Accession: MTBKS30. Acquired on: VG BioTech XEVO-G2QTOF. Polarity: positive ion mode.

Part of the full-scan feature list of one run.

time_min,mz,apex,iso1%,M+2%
1.17,202.951,6.3e2,-,-
1.18,118.085,7.8e2,-,-
1.21,124.038,7.6e2,16,-
1.21,174.075,6.8e2,-,-
1.24,130.122,2.5e3,-,-
1.24,130.085,1.3e3,-,-
1.28,337.088,1.2e3,-,-
1.29,132.137,7.2e3,8,-
1.29,160.095,9.9e2,-,-
1.29,160.060,9.1e2,-,-
1.29,133.140,7.3e2,-,-
1.29,128.106,1.5e3,-,-
1.34,344.133,1.1e3,13,-
1.34,182.080,9.6e2,-,-
1.37,169.035,6.9e2,-,-
1.38,335.073,1.1e3,-,-
1.40,229.154,1.2e3,-,-
1.43,465.207,1.2e3,-,-
1.45,137.059,1.2e3,-,-
1.45,242.138,6.9e2,16,-
1.46,154.086,7.5e2,-,-
1.47,111.007,1.1e3,-,-
1.47,175.024,6.9e2,-,-
1.50,139.002,3.1e3,7,-
1.50,393.982,1.8e3,-,-
1.50,437.973,1.1e3,-,-
1.50,147.028,1.0e3,11,-
1.51,129.018,4.2e3,6,-
1.51,157.012,1.4e3,-,-
1.51,230.988,7.4e2,-,-
1.51,438.980,6.9e2,17,-
1.57,130.050,9.6e2,-,-
1.59,188.092,1.1e3,-,-
1.66,344.091,1.1e3,-,-
1.66,153.040,6.3e2,-,-
1.69,158.961,8.1e2,-,-
1.74,202.143,9.0e2,-,-
1.75,332.133,6.4e3,12,-
1.75,277.067,8.5e2,-,-
1.75,142.122,6.7e2,-,-
1.76,198.148,1.4e4,13,2
1.76,182.080,2.1e3,-,-
1.76,251.139,1.9e3,-,-
1.76,165.054,8.5e2,10,-
1.78,221.091,2.4e3,-,-
1.78,241.154,2.2e3,-,-
1.81,242.138,1.7e3,-,-
1.81,432.222,1.0e3,-,-
1.81,176.089,6.5e2,-,-
1.83,121.064,4.3e4,10,1
1.83,138.091,8.3e3,9,-
1.83,132.101,4.8e3,7,-
1.83,86.096,1.0e3,9,-
1.83,174.124,6.8e2,-,-
1.84,352.139,3.9e3,-,-
1.84,200.164,1.0e3,-,-
1.86,167.070,1.1e3,-,-
1.87,237.086,2.1e3,-,-
1.90,269.151,1.1e3,-,-
1.93,202.180,4.8e4,13,-
1.93,364.233,2.5e3,10,-
1.93,171.062,8.0e2,-,-
1.94,181.049,9.9e2,10,-
1.94,139.039,8.7e2,-,-
1.97,325.138,4.2e3,-,-
1.97,229.154,2.9e3,-,-
1.97,178.085,1.3e3,-,-
1.97,265.153,7.9e2,-,-
1.99,197.081,5.7e3,13,-
1.99,415.099,1.5e3,-,-
1.99,211.061,1.2e3,-,-
1.99,165.054,1.1e3,-,-
1.99,137.059,7.4e2,-,-
2.01,221.092,7.1e3,14,-
2.01,352.138,2.9e3,-,-
2.01,259.074,1.1e3,-,-
2.02,203.081,7.3e3,12,-
2.02,175.086,3.5e3,-,-
2.06,151.075,3.3e4,11,1
2.06,168.101,1.0e4,10,-
2.06,476.120,2.3e3,16,-
2.06,309.199,8.7e2,-,-
2.08,308.196,3.9e3,14,-
2.08,361.179,2.8e3,-,-
2.08,172.579,9.3e2,-,-
2.08,145.049,8.1e2,-,-
2.08,229.107,7.4e2,-,-
2.08,127.039,6.7e2,-,-
2.10,327.120,7.2e2,-,-
2.12,281.112,2.7e3,-,-
2.12,181.051,8.3e2,-,-
2.13,182.117,1.5e3,-,-
2.14,605.234,5.1e3,-,-
2.14,411.068,1.1e3,-,-
2.14,345.144,1.1e3,-,-
2.14,127.070,1.0e3,-,-
2.16,163.038,1.8e4,9,-
2.16,355.101,6.6e3,13,-
2.20,413.191,2.4e3,-,-
2.20,400.146,1.7e3,-,-
2.20,259.129,1.2e3,-,-
2.21,251.139,2.7e5,15,2
2.22,234.112,7.3e3,-,-
2.22,249.123,7.2e3,-,-
2.22,232.097,1.8e3,-,-
2.22,125.065,1.2e3,-,-
2.23,322.212,6.4e2,-,-
2.25,193.069,1.9e3,-,-
2.27,209.092,1.1e3,-,-
2.27,192.065,9.2e2,-,-
2.28,120.080,7.7e3,9,-
2.28,135.067,2.0e3,-,-
2.28,361.137,1.9e3,-,-
2.28,167.089,1.4e3,-,-
2.32,197.080,6.0e3,-,-
2.32,307.093,3.9e3,18,-
2.32,158.962,7.1e2,-,-
2.34,289.082,2.5e3,-,-
2.34,413.187,1.9e3,35,-
2.34,214.087,1.4e3,-,-
2.34,261.087,1.0e3,-,-
2.36,278.607,1.2e4,35,-
2.36,556.207,4.8e3,30,-
2.36,427.165,2.1e3,26,9
2.36,277.599,1.6e3,-,-
2.36,270.094,1.4e3,35,-
2.36,355.151,1.3e3,-,-
2.36,130.049,1.1e3,-,-
2.36,241.091,1.1e3,-,-
2.36,557.228,6.2e2,-,-
2.38,385.111,6.5e2,-,-
2.39,171.065,1.2e3,-,-
2.39,139.038,8.2e2,-,-
2.39,322.211,7.2e2,-,-
2.41,251.139,4.7e5,14,2
2.41,234.113,1.4e4,15,-
2.41,249.123,1.0e4,28,-
2.41,163.038,7.0e3,12,-
2.41,220.118,4.7e3,-,-
2.41,265.118,6.8e2,-,-
2.46,283.165,4.8e3,-,-
2.48,605.236,5.6e3,31,8
2.48,660.178,1.1e3,-,-
2.48,355.101,9.3e2,15,-
2.49,660.167,7.8e2,-,-
2.51,235.144,5.0e3,-,-
2.55,206.044,1.5e4,12,-
2.55,153.054,1.6e3,13,-
2.55,195.063,1.1e3,-,-
2.56,180.101,1.8e3,-,-
2.59,335.110,1.5e3,-,-
2.59,137.060,1.5e3,17,-
2.59,342.213,1.4e3,-,-
2.59,281.098,1.1e3,15,-
2.61,852.313,7.1e2,-,-
2.62,474.105,7.9e2,25,-
2.63,258.134,1.7e3,-,-
2.63,158.960,7.7e2,-,-
2.66,242.138,1.6e3,-,-
2.66,499.128,1.5e3,-,-
2.68,265.155,9.5e4,18,2
2.68,163.039,9.2e3,9,-
2.68,177.054,7.3e3,7,-
2.68,355.102,5.3e3,21,3
2.68,223.135,1.3e3,-,-
2.76,709.199,2.4e4,-,-
2.76,517.135,6.9e3,23,-
2.76,660.172,5.2e3,31,-
2.76,307.168,3.5e3,-,-
2.76,287.116,2.9e3,-,-
2.76,273.060,2.7e3,-,-
2.76,711.205,2.0e3,-,-
2.76,736.160,1.1e3,96,-
2.76,803.135,8.6e2,39,-
2.76,726.229,7.4e2,-,-
2.76,619.257,7.1e2,48,-
2.76,402.575,6.7e2,-,-
2.78,707.184,3.8e3,38,-
2.78,213.075,1.9e3,-,-
2.78,196.097,9.8e2,-,-
2.78,658.157,8.9e2,30,-
2.80,188.070,1.7e4,11,-
2.85,181.086,5.7e3,-,-
2.85,1417.387,2.6e3,51,-
2.85,179.034,1.2e3,-,-
2.85,1418.418,8.4e2,-,-
2.85,518.149,7.4e2,-,-
2.85,1416.370,6.3e2,-,-
2.87,691.188,1.1e4,31,12
2.87,710.204,8.7e3,-,-
2.87,515.120,2.4e3,-,-
2.87,447.114,2.2e3,15,-
2.89,265.155,1.0e5,18,-
2.89,177.054,5.4e3,-,-
2.89,242.139,5.3e3,-,-
2.89,973.351,2.0e3,-,-
2.89,207.100,1.6e3,-,-
2.89,142.086,9.9e2,-,-
2.89,205.122,7.3e2,-,-
2.89,705.179,6.9e2,-,-
2.91,295.061,9.2e2,-,-
2.93,627.158,2.4e4,29,6
2.93,465.102,4.0e3,-,-
2.93,207.102,2.1e3,-,-
2.93,774.219,6.4e2,-,-
2.97,387.154,1.7e3,-,-
3.01,594.256,1.0e4,29,-
3.01,648.215,1.4e3,-,-
3.01,535.150,9.7e2,27,-
3.03,595.256,2.0e3,-,-
3.03,209.154,7.0e2,-,-
3.03,493.215,6.6e2,-,-
3.04,693.206,1.0e3,-,-
3.06,559.613,4.6e3,40,-
3.06,163.074,4.1e3,-,-
3.06,400.161,2.3e3,-,-
3.06,190.049,1.9e3,-,-
3.06,403.188,1.7e3,-,-
3.10,163.038,1.8e5,11,-
3.10,355.102,8.6e4,19,3
3.10,393.057,3.5e3,-,-
3.10,337.090,1.6e3,-,-
3.10,181.049,1.4e3,14,-
3.10,145.027,1.4e3,-,-
3.10,736.159,8.6e2,-,-
3.12,256.155,8.1e3,-,-
3.12,353.088,1.3e3,-,-
3.16,578.260,5.3e3,36,-
3.16,217.154,2.1e3,-,-
3.16,402.185,8.1e2,-,-
3.19,219.101,1.0e3,-,-
3.19,227.163,8.6e2,-,-
3.22,594.254,7.2e3,-,-
3.22,684.233,3.7e3,24,8
3.22,440.150,7.2e2,-,-
3.24,472.242,3.6e3,27,-
3.24,207.137,2.9e3,14,-
3.24,180.102,1.5e3,-,-
3.24,225.149,1.2e3,14,-
3.24,229.155,9.5e2,-,-
3.24,251.137,8.1e2,-,-
3.25,387.196,1.6e3,31,-
3.25,495.217,8.0e2,-,-
3.27,441.116,3.8e3,-,-
3.27,295.102,1.4e3,-,-
3.32,595.167,7.7e3,-,-
3.32,308.090,8.4e2,-,-
3.32,161.058,8.2e2,-,-
3.32,193.085,8.0e2,-,-
3.36,207.065,6.4e3,-,-
3.36,578.261,2.8e3,35,-
3.36,227.126,2.3e3,-,-
3.36,225.075,2.1e3,-,-
3.36,209.118,1.6e3,-,-
3.36,177.054,1.4e3,-,-
3.36,476.191,9.8e2,-,-
3.36,195.064,6.6e2,-,-
3.38,307.092,8.9e3,11,-
3.38,289.081,5.1e3,-,-
3.38,261.087,1.6e3,-,-
3.38,197.117,1.5e3,-,-
3.38,175.148,1.3e3,21,-
3.38,212.161,8.6e2,-,-
3.40,163.038,6.5e4,9,-
3.40,470.228,1.2e4,27,-
3.40,355.102,9.3e3,16,4
3.40,209.152,2.2e3,21,-
3.40,181.048,1.9e3,-,-
3.40,400.160,7.5e2,33,-
3.42,353.087,2.6e3,-,-
3.42,369.118,9.8e2,-,-
3.48,240.159,1.0e5,16,-
3.48,207.138,4.9e4,14,-
3.48,387.202,7.1e3,16,-
3.48,189.127,6.9e3,13,-
3.48,225.149,5.8e3,17,-
3.48,149.096,3.8e3,-,-
3.48,163.112,2.9e3,-,-
3.48,161.132,2.5e3,-,-
3.48,135.116,2.5e3,-,-
3.48,425.158,2.5e3,-,-
3.48,388.143,1.8e3,-,-
3.48,140.107,1.3e3,-,-
3.48,123.081,1.3e3,-,-
3.48,165.127,1.3e3,-,-
3.48,179.142,1.2e3,-,-
3.48,147.116,1.1e3,-,-
3.51,595.166,3.5e3,32,-
3.51,432.262,9.4e2,-,-
3.51,463.153,7.6e2,-,-
3.51,339.105,7.6e2,-,-
3.51,123.078,7.0e2,-,-
3.53,147.043,3.3e3,-,-
3.53,339.112,1.0e3,-,-
3.53,668.243,1.0e3,-,-
3.53,325.114,8.1e2,-,-
3.53,387.208,6.5e2,-,-
3.54,235.180,4.4e4,14,-
3.54,197.117,4.6e3,10,-
3.56,359.169,2.7e3,-,-
3.56,175.147,2.3e3,-,-
3.56,293.101,7.9e2,-,-
3.61,401.160,6.8e3,-,-
3.61,205.084,2.6e3,-,-
3.61,235.095,1.1e3,-,-
3.63,265.108,1.8e3,-,-
3.63,289.082,1.6e3,-,-
3.63,191.143,9.3e2,-,-
3.66,666.223,5.7e3,40,8
3.66,224.167,9.0e2,-,-
3.66,449.106,6.4e2,-,-
3.67,636.235,9.9e2,-,-
3.67,648.211,9.3e2,-,-
3.67,307.127,6.4e2,-,-
3.69,664.207,6.6e3,29,-
3.69,177.054,5.6e3,-,-
3.69,369.117,1.9e3,30,-
3.69,624.285,1.3e3,-,-
3.69,636.253,1.3e3,24,-
3.69,625.159,8.9e2,-,-
3.71,189.127,1.0e3,-,-
3.71,387.200,9.8e2,21,-
3.75,219.149,5.7e3,13,-
3.75,612.164,2.8e3,27,-
3.75,425.155,7.9e2,-,-
3.76,611.162,1.0e4,10,8
3.76,705.237,1.0e3,-,-
3.78,433.147,6.5e3,17,11
3.78,412.217,5.7e3,25,-
3.78,295.100,4.1e3,-,-
3.78,440.248,2.4e3,-,-
3.78,259.082,1.5e3,-,-
3.78,549.257,7.6e2,-,-
3.78,127.038,6.8e2,-,-
3.78,145.050,6.2e2,-,-
3.79,147.043,3.6e3,-,-
3.79,137.096,1.2e3,-,-
3.79,576.275,9.1e2,-,-
3.79,448.107,6.4e2,-,-
3.81,224.164,7.6e4,17,1
3.81,197.117,3.2e3,-,-
3.81,359.170,2.7e3,-,-
3.83,209.153,1.0e4,15,-
3.83,371.206,8.1e3,-,-
3.83,207.137,3.4e3,16,-
3.83,534.261,3.0e3,-,-
3.83,151.111,8.6e2,-,-
3.88,1034.404,1.3e4,53,-
3.88,225.148,5.9e3,13,-
3.88,630.200,2.6e3,-,-
3.88,1180.456,1.7e3,-,-
3.88,1043.402,8.6e2,74,-
3.90,648.211,1.9e5,34,13
3.90,632.215,3.3e3,26,-
3.92,1123.394,9.8e3,-,-
3.92,611.161,3.9e3,-,-
3.92,1125.402,1.9e3,-,-
3.92,514.149,1.8e3,36,-
3.92,177.053,1.6e3,-,-
3.92,662.237,6.4e2,-,-
3.95,314.138,2.7e4,21,-
3.95,476.191,5.1e3,-,-
3.95,133.101,3.4e3,-,-
3.95,624.281,1.7e3,38,-
3.95,594.279,9.1e2,40,-
3.95,622.260,6.4e2,27,-
3.97,191.143,6.8e3,-,-
3.97,137.096,9.9e2,-,-
4.01,344.148,1.8e4,20,-
4.01,209.153,1.4e4,18,-
4.01,581.151,1.1e4,-,-
4.01,533.260,7.9e3,26,-
4.01,371.206,6.2e3,29,-
4.01,433.111,2.3e3,-,-
4.01,652.236,8.9e2,-,-
4.01,207.064,7.4e2,-,-
4.01,330.136,6.4e2,-,-
4.01,549.253,6.4e2,-,-
4.03,446.181,4.9e3,-,-
4.03,226.180,8.6e2,-,-
4.03,499.199,8.2e2,-,-
4.05,503.250,2.1e3,32,-
4.05,595.167,1.8e3,-,-
4.05,227.163,7.6e2,-,-
4.07,303.049,4.3e4,17,-
4.07,465.102,2.7e4,23,-
4.07,223.132,2.3e3,-,-
4.09,606.274,1.7e4,-,-
4.09,373.220,8.3e2,-,-
4.09,588.256,8.1e2,-,-
4.14,449.108,1.5e5,24,5
4.14,476.192,1.5e4,27,-
4.14,191.143,1.4e4,14,-
4.14,287.055,8.8e3,6,-
4.14,133.101,5.7e3,-,-
4.14,137.095,2.0e3,-,-
4.14,571.214,2.0e3,13,-
4.14,578.316,1.5e3,-,-
4.14,211.169,1.5e3,-,-
4.14,173.132,6.8e2,-,-
